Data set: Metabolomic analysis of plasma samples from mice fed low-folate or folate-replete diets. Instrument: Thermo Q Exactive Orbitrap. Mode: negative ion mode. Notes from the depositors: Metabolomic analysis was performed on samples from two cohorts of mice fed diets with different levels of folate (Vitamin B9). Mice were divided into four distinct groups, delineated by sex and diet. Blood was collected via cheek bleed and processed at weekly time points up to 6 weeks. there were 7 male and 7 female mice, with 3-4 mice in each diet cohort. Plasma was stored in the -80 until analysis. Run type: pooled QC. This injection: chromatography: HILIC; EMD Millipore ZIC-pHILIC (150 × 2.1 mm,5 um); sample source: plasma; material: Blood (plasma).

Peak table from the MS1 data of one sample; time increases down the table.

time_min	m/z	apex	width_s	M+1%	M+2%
8.80	306.014	1.0e5	17	-	-
8.80	213.972	8.4e4	6	-	-
8.80	468.154	7.8e4	14	-	-
8.80	218.806	7.0e4	5	-	-
8.80	276.997	6.6e4	34	-	-
8.80	102.020	6.3e4	12	-	-
8.80	175.062	5.6e4	15	-	-
8.80	111.020	4.3e4	17	-	-
8.82	85.030	4.3e5	8	-	-
8.82	258.983	3.3e5	8	-	-
8.82	260.981	3.2e5	8	-	-
8.82	217.019	2.9e5	13	-	-
8.82	160.842	2.7e5	9	-	-
8.82	162.839	2.6e5	10	-	-
8.82	142.051	1.5e5	14	-	-
8.82	82.954	1.5e5	7	-	-
8.82	136.892	1.2e5	15	-	-
8.82	78.919	1.1e5	10	-	-
8.82	220.808	1.1e5	9	-	-
8.82	164.837	1.0e5	8	-	-
8.82	143.072	9.9e4	65	-	-
8.82	424.068	8.1e4	8	-	-
8.82	217.115	8.0e4	13	-	-
8.82	164.072	7.7e4	28	-	-
8.82	137.025	7.0e4	32	-	-
8.82	239.060	5.8e4	21	-	-
8.84	80.965	3.5e5	267	-	-
8.84	483.023	9.2e4	7	-	-
8.84	305.104	8.9e4	8	-	-
8.84	173.832	6.8e4	19	-	-
8.84	155.071	5.4e4	33	-	-
8.84	205.072	5.0e4	17	-	-
8.84	144.111	4.3e4	14	-	-
8.84	114.020	4.2e4	9	-	-
8.86	197.808	4.1e5	12	-	-
8.86	87.009	4.0e5	10	-	-
8.86	306.101	3.3e5	10	-	-
8.86	195.811	2.9e5	14	-	-
8.86	253.915	1.2e5	6	-	-
8.86	123.057	8.7e4	6	-	-
8.86	378.073	8.3e4	18	-	-
8.86	214.997	6.7e4	32	-	-
8.86	146.025	5.0e4	20	-	-
8.88	199.805	2.6e5	12	-	-
8.88	322.083	1.8e5	17	-	-
8.88	214.948	1.2e5	24	-	-
8.88	350.031	6.6e4	7	-	-
8.88	311.112	5.7e4	8	-	-
8.88	633.135	3.7e4	10	-	-
8.88	127.020	3.6e4	9	-	-
8.90	176.010	9.2e4	8	-	-
8.90	185.082	6.9e4	5	-	-
8.90	205.160	6.3e4	10	-	-
8.90	201.802	5.1e4	6	-	-
8.90	170.083	3.9e4	8	-	-
8.92	212.021	2.0e5	13	-	-
8.92	74.025	1.3e5	14	-	-
8.92	367.087	1.3e5	13	-	-
8.92	887.820	8.6e4	31	-	-
8.92	257.820	7.5e4	6	-	-
8.92	284.268	6.2e4	8	-	-
8.92	166.039	6.2e4	10	-	-
8.92	367.075	6.0e4	17	-	-
8.92	78.959	5.0e4	6	-	-
8.92	72.009	4.1e4	7	-	-
8.92	342.112	3.9e4	10	-	-
8.94	226.049	1.9e5	9	-	-
8.94	155.060	1.8e5	13	-	-
8.94	411.166	1.5e5	9	-	-
8.94	110.072	1.3e5	17	-	-
8.94	83.014	1.1e5	13	-	-
8.94	152.996	9.5e4	7	-	-
8.94	136.052	9.2e4	9	-	-
8.94	303.125	9.0e4	16	-	-
8.94	554.213	8.0e4	5	-	-
8.94	221.033	6.9e4	14	-	-
8.94	192.989	5.5e4	12	-	-
8.94	303.234	5.1e4	8	-	-
8.94	191.068	5.0e4	12	-	-
8.96	190.018	1.5e5	9	-	-
8.96	343.138	1.4e5	16	-	-
8.96	847.597	1.3e5	112	-	-
8.96	215.056	1.1e5	12	-	-
8.96	271.103	9.6e4	8	-	-
8.96	807.018	9.2e4	12	-	-
8.96	118.080	8.1e4	12	-	-
8.96	347.076	8.0e4	34	-	-
8.96	214.018	6.9e4	13	-	-
8.96	366.134	5.6e4	14	-	-
8.96	397.081	4.5e4	7	-	-
8.96	187.042	4.0e4	20	-	-
8.98	188.021	3.1e5	12	-	-
8.98	328.117	2.6e5	13	-	-
8.98	385.117	1.7e5	29	-	-
8.98	436.160	1.3e5	8	-	-
8.98	316.126	9.5e4	9	-	-
8.98	196.073	8.5e4	7	-	-
8.98	888.122	8.3e4	10	-	-
8.98	288.121	6.8e4	9	-	-
8.98	331.114	6.0e4	15	-	-
8.98	141.092	5.0e4	15	-	-
8.98	154.011	3.6e4	7	-	-
9.00	283.114	4.4e5	10	-	-
9.00	439.149	3.4e5	13	28	-
9.00	162.070	2.5e5	18	-	-
9.00	316.116	2.1e5	14	-	-
9.00	341.151	1.9e5	12	-	-
9.00	177.041	1.9e5	13	-	-
9.00	137.036	1.5e5	24	-	-
9.00	299.025	1.3e5	9	-	-
9.00	112.052	1.2e5	14	-	-
9.00	154.056	9.9e4	20	-	-
9.00	152.044	8.6e4	15	-	-
9.00	161.009	7.8e4	21	-	-
9.00	399.096	7.3e4	5	-	-
9.00	563.165	6.8e4	8	-	-
9.00	189.089	6.8e4	13	-	-
9.00	189.077	6.0e4	15	-	-
9.00	110.025	5.9e4	43	-	-
9.00	78.919	4.6e4	5	-	-
9.00	365.151	4.5e4	13	-	-
9.02	352.094	3.8e5	10	-	-
9.02	125.900	3.7e5	12	-	-
9.02	334.126	2.9e5	20	19	-
9.02	212.066	1.5e5	12	-	-
9.02	162.077	1.3e5	15	-	-
9.02	807.291	9.2e4	13	-	-
9.02	367.069	7.0e4	17	-	-
9.02	571.151	6.9e4	6	-	-
9.02	633.178	6.8e4	34	-	-
9.02	154.088	4.9e4	17	-	-
9.02	118.041	4.7e4	15	-	-
9.02	186.115	3.9e4	27	-	-
9.04	224.066	1.7e5	12	-	-
9.04	159.067	1.0e5	24	-	-
9.04	145.999	6.7e4	9	-	-
9.04	113.061	4.8e4	30	-	-
9.04	479.089	4.3e4	7	-	-
9.04	217.072	4.2e4	9	-	-
9.05	310.115	3.8e5	10	-	-
9.05	92.048	3.3e5	8	-	-
9.05	227.116	1.6e5	12	-	-
9.05	520.157	9.2e4	12	-	-
9.05	127.077	5.4e4	7	-	-
9.05	85.010	5.1e4	18	-	-
9.05	85.009	4.0e4	23	-	-
9.05	236.105	3.6e4	17	-	-
9.07	75.009	2.2e5	35	-	-
9.07	370.114	1.3e5	31	-	-
9.07	887.920	1.2e5	10	-	-
9.07	223.029	9.0e4	25	-	-
9.07	393.103	6.7e4	29	-	-
9.07	212.055	5.2e4	16	-	-
9.07	77.970	3.6e4	14	-	-
9.09	463.094	2.8e5	17	-	-
9.09	83.014	1.9e5	9	-	-
9.09	125.018	1.2e5	13	-	-
9.09	632.176	1.1e5	91	-	-
9.09	220.808	1.1e5	15	-	-
9.09	218.811	1.1e5	18	-	-
9.09	187.062	6.8e4	24	-	-
9.09	284.030	6.3e4	20	-	-
9.09	224.014	3.6e4	8	-	-
9.11	176.045	2.4e5	13	-	-
9.11	217.019	1.6e5	17	-	-
9.11	117.020	1.4e5	20	-	-
9.11	986.580	1.2e5	10	-	-
9.11	807.199	1.0e5	16	-	-
9.11	185.056	9.7e4	15	-	-
9.11	255.822	9.3e4	9	-	-
9.11	216.810	8.9e4	12	-	-
9.11	300.113	7.5e4	9	-	-
9.11	269.046	7.2e4	7	-	-
9.11	245.115	6.8e4	21	-	-
9.11	257.820	6.4e4	7	-	-
9.11	116.929	6.3e4	103	-	-
9.11	222.805	6.0e4	9	-	-
9.11	887.720	5.8e4	6	-	-
9.11	303.234	5.8e4	40	-	-
9.11	96.985	5.7e4	23	-	-
9.11	217.808	5.7e4	6	-	-
9.11	116.973	5.6e4	22	-	-
9.11	966.463	4.0e4	8	-	-
9.13	239.023	1.3e5	20	-	-
9.13	307.085	1.2e5	10	-	-
9.13	214.811	7.3e4	9	-	-
9.13	214.073	6.6e4	10	-	-
9.13	384.120	6.1e4	29	-	-
9.13	127.021	6.1e4	9	-	-
9.13	158.127	6.0e4	42	-	-
9.13	187.042	5.1e4	14	-	-
9.13	570.155	4.2e4	10	-	-
9.15	217.038	4.7e5	23	12	-
9.15	295.008	4.5e5	37	-	-
9.15	149.046	2.5e5	15	-	-
9.15	73.030	2.1e5	18	-	-
9.15	176.826	1.5e5	10	-	-
9.15	215.115	1.4e5	17	-	-
9.15	401.077	1.3e5	14	-	-
9.15	139.985	1.3e5	17	-	-
